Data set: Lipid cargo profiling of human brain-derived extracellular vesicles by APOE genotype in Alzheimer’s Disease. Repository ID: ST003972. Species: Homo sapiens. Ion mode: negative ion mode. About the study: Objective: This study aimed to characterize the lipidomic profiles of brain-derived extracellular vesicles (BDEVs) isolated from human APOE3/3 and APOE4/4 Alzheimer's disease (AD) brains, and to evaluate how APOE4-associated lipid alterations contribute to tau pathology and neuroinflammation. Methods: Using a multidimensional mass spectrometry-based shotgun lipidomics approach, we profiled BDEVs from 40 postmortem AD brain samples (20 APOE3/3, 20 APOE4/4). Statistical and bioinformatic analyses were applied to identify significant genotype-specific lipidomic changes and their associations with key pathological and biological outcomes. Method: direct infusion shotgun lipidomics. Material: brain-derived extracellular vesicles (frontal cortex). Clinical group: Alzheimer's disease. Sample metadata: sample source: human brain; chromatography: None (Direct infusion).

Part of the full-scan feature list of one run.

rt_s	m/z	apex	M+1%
2	786.853	9.8e5	14
2	820.855	8.5e5	15
2	719.203	6.7e5	32
2	887.850	4.3e5	-
2	611.097	4.3e5	-
2	720.861	4.0e5	-
2	820.935	3.4e5	-
2	777.162	2.8e5	-
2	779.159	2.2e5	-
2	941.923	1.6e5	-
3	559.954	6.3e5	-
3	854.936	3.2e5	-
3	918.837	2.6e5	-
3	870.930	1.7e5	-
3	886.925	1.5e5	-
3	790.941	1.4e5	-
3	970.924	1.3e5	-
3	876.937	1.1e5	-
3	594.380	1.1e5	-
3	724.949	9.8e4	-
3	789.550	3.2e6	-
3	796.545	2.0e6	-
3	766.541	1.0e6	50
3	750.546	1.0e6	51
3	629.548	8.6e5	-
3	774.545	8.5e5	76
3	852.845	7.9e5	17
3	599.530	7.6e5	-
3	791.543	7.1e5	-
3	766.518	6.6e5	-
3	627.561	6.1e5	-
3	860.640	5.1e5	63
3	778.577	5.0e5	57
3	683.595	4.8e5	-
3	862.656	4.5e5	65
3	861.551	4.1e5	50
3	932.652	4.1e5	-
3	748.529	4.1e5	-
3	920.928	4.1e5	25
3	925.928	3.6e5	-
